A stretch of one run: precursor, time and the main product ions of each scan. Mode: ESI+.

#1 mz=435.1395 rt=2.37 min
123.0432 <16> 133.0595 <4> 139.0397 <11> 147.0447 <8> 151.0387 <98> 152.0439 <6> 153.0476 <3> 163.0387 <6> 165.0553 <11> 173.0595 <3> 181.0512 <8> 193.0478 <8> 207.0655 <7> 285.0750 <6> 303.0862 <100> 304.0918 <23>

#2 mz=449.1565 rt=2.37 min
123.0450 <15> 124.0480 <2> 147.0445 <8> 153.0537 <5> 165.0549 <100> 166.0571 <5> 195.0647 <5> 207.0663 <8> 317.1028 <57> 318.1096 <9>

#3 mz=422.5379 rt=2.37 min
91.0548 <35> 131.0003 <100> 149.0096 <76> 165.0919 <27> 167.0221 <41> 223.0488 <25>

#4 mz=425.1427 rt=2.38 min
98.9753 <19> 112.9913 <28> 131.0029 <99> 149.0128 <100> 167.0203 <32> 373.9640 <21> 425.1410 <90>

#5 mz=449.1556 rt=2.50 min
123.0438 <16> 147.0439 <6> 153.0549 <5> 165.0548 <100> 166.0581 <10> 177.0546 <2> 195.0661 <4> 207.0651 <6> 317.1024 <54> 318.1064 <11>

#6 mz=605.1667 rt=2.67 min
123.0438 <15> 135.0444 <13> 136.0481 <3> 139.0393 <11> 140.0422 <2> 147.0450 <8> 151.0370 <3> 153.0550 <100> 154.0582 <9> 163.0391 <48> 164.0423 <4> 165.0558 <4> 177.0568 <4> 193.0508 <16> 205.0501 <3> 223.0762 <2> 259.0598 <9> 269.0811 <3> 271.0616 <4> 273.0745 <10> 283.0622 <11> 285.0756 <5> 287.0899 <5> 297.0763 <17> 298.0806 <2> 301.0724 <19> 313.0717 <20> 314.0756 <4> 315.0875 <28> 316.0907 <5> 325.0743 <2> 421.1346 <2> 422.1035 <3> 435.1065 <12> 436.1136 <2> 453.1168 <3>

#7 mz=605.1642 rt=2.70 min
123.0435 <8> 135.0432 <12> 139.0396 <17> 147.0450 <8> 151.0408 <4> 153.0551 <100> 154.0566 <9> 163.0391 <49> 164.0412 <6> 165.0535 <6> 177.0548 <7> 193.0514 <21> 205.0527 <4> 255.0641 <4> 259.0610 <8> 269.0790 <7> 273.0772 <9> 274.0788 <2> 283.0601 <6> 285.0765 <8> 287.0923 <14> 291.0847 <4> 297.0763 <20> 298.0807 <4> 301.0738 <24> 302.0745 <3> 313.0721 <15> 314.0754 <5> 315.0880 <33> 316.0905 <5> 325.0641 <2> 365.0194 <3> 411.0992 <3> 435.1045 <12> 436.1143 <4> 453.1152 <2>

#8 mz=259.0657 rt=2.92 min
91.0534 <100> 92.0575 <8> 98.9752 <30> 100.9911 <5> 112.9890 <17> 116.9852 <15> 123.1193 <9> 131.0009 <61> 134.9962 <6> 140.0261 <9> 140.9866 <7> 149.0120 <41> 150.9739 <7> 152.0394 <6> 158.9998 <7> 161.0158 <5> 163.0271 <14> 164.0442 <6> 165.0038 <5> 167.0234 <38> 168.9805 <11> 170.9993 <8> 172.0321 <10> 173.0155 <12> 177.0079 <6> 186.9915 <15> 189.0035 <6> 191.0217 <15> 193.0877 <8> 203.0219 <5> 205.0009 <18> 211.0237 <9> 219.0222 <10> 222.0483 <8> 229.0434 <11> 237.0289 <7>

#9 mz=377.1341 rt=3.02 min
119.0493 <5> 123.0446 <56> 131.0026 <5> 139.0395 <85> 140.0397 <7> 147.0443 <9> 161.0598 <9> 165.0543 <100> 166.0570 <5> 179.0736 <9> 195.0669 <7> 207.0658 <23> 291.0869 <27> 292.0905 <6> 317.1038 <17>

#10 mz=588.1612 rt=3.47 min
73.0274 <14> 85.0252 <8> 107.0483 <38> 115.0395 <6> 149.0569 <8> 158.9956 <20> 169.0513 <16> 175.0355 <8> 177.0044 <21> 201.0075 <9> 203.0228 <11> 207.0191 <7> 219.0174 <25> 223.0459 <8> 229.0699 <6> 232.0498 <9> 237.0277 <9> 238.0495 <37> 243.0184 <10> 245.0327 <8> 247.0544 <18> 275.0907 <49> 276.0986 <9> 279.0392 <6> 297.0807 <10> 304.0713 <99> 317.0846 <100> 318.0914 <15> 331.0490 <48> 333.0510 <20> 349.0591 <38> 351.0600 <17> 373.0599 <15> 443.1153 <11> 459.1331 <10> 558.0206 <7>

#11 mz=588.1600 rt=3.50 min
158.9936 <10> 177.0069 <28> 219.0158 <22> 238.0502 <17> 275.0928 <15> 297.0729 <17> 304.0718 <21> 317.0857 <100> 331.0589 <12> 333.0530 <24> 349.0553 <12> 459.1259 <19> 558.0109 <13>

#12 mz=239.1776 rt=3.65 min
69.0683 <15> 86.9743 <7> 102.0519 <8> 111.0578 <17> 111.1152 <5> 120.0617 <33> 126.0639 <9> 129.0251 <6> 129.0673 <24> 143.0385 <20> 147.0327 <6> 153.0558 <5> 157.0544 <37> 161.0494 <14> 171.0698 <8> 175.0647 <66> 175.1172 <11> 179.0616 <5> 184.1230 <11> 185.0858 <25> 186.0860 <4> 189.0806 <21> 193.0757 <91> 194.0729 <4> 201.0784 <16> 203.0956 <62> 204.1022 <9> 206.9972 <6> 207.0891 <31> 211.0868 <12> 219.0895 <24> 221.1066 <100> 222.1090 <9> 223.1115 <5> 225.0127 <7> 237.1029 <14>

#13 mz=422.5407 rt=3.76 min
98.9745 <20> 100.9900 <18> 112.9899 <30> 131.0022 <68> 149.0114 <100> 153.0060 <15> 167.0235 <72> 273.0392 <16> 275.0845 <15> 393.9731 <21>

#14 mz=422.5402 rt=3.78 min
112.9891 <18> 131.0009 <51> 149.0124 <100> 167.0226 <58>

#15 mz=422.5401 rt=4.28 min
98.9752 <26> 131.0015 <100> 149.0118 <90> 167.0230 <48> 415.9763 <11>

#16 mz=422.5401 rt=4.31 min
131.0014 <63> 145.0489 <11> 149.0123 <100> 167.0220 <41>

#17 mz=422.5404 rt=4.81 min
98.9720 <22> 112.9904 <10> 131.0018 <57> 149.0114 <100> 167.0223 <52>

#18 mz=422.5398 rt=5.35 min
98.9763 <38> 131.0004 <71> 149.0116 <100> 167.0234 <52>

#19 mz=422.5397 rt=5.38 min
98.9750 <16> 131.0002 <100> 149.0126 <86> 167.0224 <67> 191.0180 <16>

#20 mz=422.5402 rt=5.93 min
98.9746 <15> 131.0019 <76> 149.0113 <100> 167.0244 <42> 255.0371 <12>

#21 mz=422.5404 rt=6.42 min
112.9892 <30> 131.0017 <75> 149.0128 <100> 167.0204 <78> 170.9960 <25>

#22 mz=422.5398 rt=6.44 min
98.9753 <22> 131.0009 <72> 134.9881 <18> 149.0121 <100> 167.0226 <44> 393.9667 <23>

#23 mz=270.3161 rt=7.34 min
71.0843 <23> 85.1008 <20> 131.0004 <17> 149.0123 <17> 167.0201 <5> 177.0128 <4> 270.3167 <100>

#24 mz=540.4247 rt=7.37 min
81.0695 <2> 95.0862 <2> 102.0902 <10> 123.1154 <16> 283.2632 <20> 284.2646 <5> 300.2856 <4> 340.3220 <100> 341.3242 <22> 366.3382 <7> 540.4251 <26>

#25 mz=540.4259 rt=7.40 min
95.0843 <8> 102.0892 <6> 123.1168 <31> 283.2622 <32> 284.2686 <9> 340.3232 <100> 341.3242 <19> 366.3383 <5> 540.4286 <26>

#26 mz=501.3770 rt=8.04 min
203.0535 <13> 498.2897 <3> 501.3792 <100>

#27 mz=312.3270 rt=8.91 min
88.0743 <12> 312.3268 <100>

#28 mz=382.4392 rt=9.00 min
135.0019 <5> 203.0526 <17> 204.0582 <7> 382.4424 <100>

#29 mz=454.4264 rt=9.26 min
93.0691 <4> 121.1027 <6> 138.1275 <59> 139.1301 <8> 166.1244 <29> 167.1256 <8> 184.1342 <60> 185.1383 <8> 268.3040 <22> 269.3041 <4> 270.3161 <100> 271.3226 <15> 408.4207 <27> 409.4213 <12> 436.4178 <27> 437.4169 <9>

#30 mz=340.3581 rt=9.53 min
88.0752 <15> 107.0826 <3> 114.0891 <3> 203.0544 <6> 240.8781 <3> 338.3345 <5> 340.3585 <100>

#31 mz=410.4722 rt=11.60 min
135.0021 <11> 179.0274 <4> 184.9798 <16> 204.9905 <5> 410.4725 <100>

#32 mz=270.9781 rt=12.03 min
104.9919 <17> 132.9847 <8> 135.0028 <100> 136.0062 <4> 148.0872 <4> 158.9628 <4> 203.0536 <5> 205.0681 <8> 230.1390 <11>

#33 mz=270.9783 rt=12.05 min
104.9929 <8> 132.9844 <13> 135.0027 <100> 203.0523 <5> 230.1408 <12>

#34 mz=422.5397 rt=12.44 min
100.9887 <13> 112.9890 <18> 119.0007 <12> 131.0011 <98> 149.0116 <100> 167.0247 <83> 247.9051 <26> 251.9080 <14> 269.9392 <12> 393.9684 <18> 415.9797 <12>

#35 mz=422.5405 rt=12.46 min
112.9903 <11> 116.9866 <13> 131.0010 <84> 149.0119 <100> 167.0230 <61> 217.8975 <9> 228.8929 <9> 247.9476 <9> 331.9561 <9> 391.9805 <8>

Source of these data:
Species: Malus domestica
Acquired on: maXis
Method: maXis Impact HD, C18, positive
Strain: Granny
Material: apple cider
Extract: ethanol-water (9:1)
Keywords: apple cider
